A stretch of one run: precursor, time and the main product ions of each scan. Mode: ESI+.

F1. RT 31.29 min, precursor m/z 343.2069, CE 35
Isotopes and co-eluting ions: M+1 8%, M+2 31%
151.0268	4
247.1400	3
270.3180	5
280.2626	7
297.0146	7
298.0159	6
302.0608	5
307.0408	9
322.8913	3
325.3113	100

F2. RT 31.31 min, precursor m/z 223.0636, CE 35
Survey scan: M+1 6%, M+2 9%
182.9985	2
207.1170	100
208.0942	18
209.0268	10
210.1278	2

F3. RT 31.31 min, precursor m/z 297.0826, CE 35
279.2209	2
281.0860	100

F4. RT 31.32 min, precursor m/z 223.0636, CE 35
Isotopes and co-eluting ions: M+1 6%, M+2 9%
182.9871	8
207.0652	6
208.0845	100
209.2509	1
210.0553	8

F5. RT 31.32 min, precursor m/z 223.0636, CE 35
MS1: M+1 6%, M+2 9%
183.9969	3
207.1414	2
209.0626	100
210.9989	9

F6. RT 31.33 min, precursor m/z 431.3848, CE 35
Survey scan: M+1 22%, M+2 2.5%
131.1035	5
173.2083	30
190.9953	8
209.1660	12
243.3084	22
244.0042	100
343.0789	29
344.1139	12
367.8152	6
413.2450	18

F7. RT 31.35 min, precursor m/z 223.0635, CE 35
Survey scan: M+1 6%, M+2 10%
182.9733	2
207.0951	100
208.1441	19
209.0469	9
210.0311	2

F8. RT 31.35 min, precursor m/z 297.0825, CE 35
279.1609	2
281.1254	100

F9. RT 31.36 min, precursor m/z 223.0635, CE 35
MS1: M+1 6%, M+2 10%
183.0156	9
207.0102	6
208.1361	100
209.2629	1
210.0289	9

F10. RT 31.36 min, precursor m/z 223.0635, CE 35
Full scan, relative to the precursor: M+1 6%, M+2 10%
184.0496	3
207.1482	2
209.0065	100
211.1206	9

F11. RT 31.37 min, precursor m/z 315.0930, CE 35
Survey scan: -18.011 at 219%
223.1224	7
251.1343	5
257.0259	4
269.0896	11
270.1471	5
273.9869	14
279.1259	5
287.1162	13
297.0681	100
298.9319	4

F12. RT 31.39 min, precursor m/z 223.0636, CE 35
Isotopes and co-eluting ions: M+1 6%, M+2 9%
183.0343	2
207.0777	100
208.1003	19
209.0534	10
210.0977	2

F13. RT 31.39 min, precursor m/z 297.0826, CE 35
279.2935	2
281.0944	100

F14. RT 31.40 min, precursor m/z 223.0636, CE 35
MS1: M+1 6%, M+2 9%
183.0063	10
207.2517	8
208.0653	100
209.1757	1
210.0205	9

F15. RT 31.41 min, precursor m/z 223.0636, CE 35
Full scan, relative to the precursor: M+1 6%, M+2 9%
183.2011	1
184.0098	3
207.1655	2
209.0121	100
211.0332	9

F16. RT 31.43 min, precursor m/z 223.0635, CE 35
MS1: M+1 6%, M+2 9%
183.0906	2
207.0676	100
208.1391	19
209.0679	8
210.0078	2

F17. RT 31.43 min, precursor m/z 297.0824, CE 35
279.3181	2
281.0776	100

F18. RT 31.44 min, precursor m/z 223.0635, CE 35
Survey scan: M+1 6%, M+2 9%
182.9773	10
207.9917	100
209.0643	1
210.0781	9

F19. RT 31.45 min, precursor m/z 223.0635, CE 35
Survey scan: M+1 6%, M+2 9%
184.1420	2
207.1867	1
209.0397	100
211.0533	9

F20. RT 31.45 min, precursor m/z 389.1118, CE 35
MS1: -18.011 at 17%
149.0278	12
166.8632	12
223.1231	9
297.0269	100
307.1549	5
325.2411	9
330.2337	5
343.0742	7
353.1394	6
371.2168	14

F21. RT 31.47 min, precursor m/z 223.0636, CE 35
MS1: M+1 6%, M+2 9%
183.0136	2
207.0590	100
208.1264	22
209.0637	9
210.0762	2

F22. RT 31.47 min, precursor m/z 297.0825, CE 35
279.1703	3
281.0977	100

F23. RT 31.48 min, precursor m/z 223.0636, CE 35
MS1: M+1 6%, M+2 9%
182.9558	10
207.0156	6
208.0820	100
209.0952	1
210.0274	9

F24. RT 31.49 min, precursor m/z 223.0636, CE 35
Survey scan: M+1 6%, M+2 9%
184.0920	3
207.1226	2
209.0340	100
211.0021	10

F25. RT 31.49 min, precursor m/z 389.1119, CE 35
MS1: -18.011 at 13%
149.1741	12
166.8849	8
223.2592	3
296.9388	100
324.9734	10
325.8280	3
343.1602	7
344.2534	5
353.2039	6
371.1207	26

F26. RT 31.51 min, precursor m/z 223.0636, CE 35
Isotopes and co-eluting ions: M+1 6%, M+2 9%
183.0382	2
207.0898	100
208.0794	19
209.0556	9
210.0443	2

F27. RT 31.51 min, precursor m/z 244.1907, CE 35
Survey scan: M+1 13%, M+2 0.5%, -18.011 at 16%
226.2243	100

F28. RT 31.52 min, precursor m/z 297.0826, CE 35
279.3251	3
281.1058	100

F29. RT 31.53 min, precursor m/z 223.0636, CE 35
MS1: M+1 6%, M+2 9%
183.0885	9
208.0376	100
209.0797	1
210.1319	8

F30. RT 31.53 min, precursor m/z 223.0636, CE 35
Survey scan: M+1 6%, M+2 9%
184.0596	3
207.1910	3
209.0455	100
211.0316	9

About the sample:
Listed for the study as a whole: Physcomitrium patens, blank sample
MS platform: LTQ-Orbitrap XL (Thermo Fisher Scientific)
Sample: strain: Gransden; treatment: 34S treatment; tissue: gametophore; organism: Physcomitrium patens
Dataset: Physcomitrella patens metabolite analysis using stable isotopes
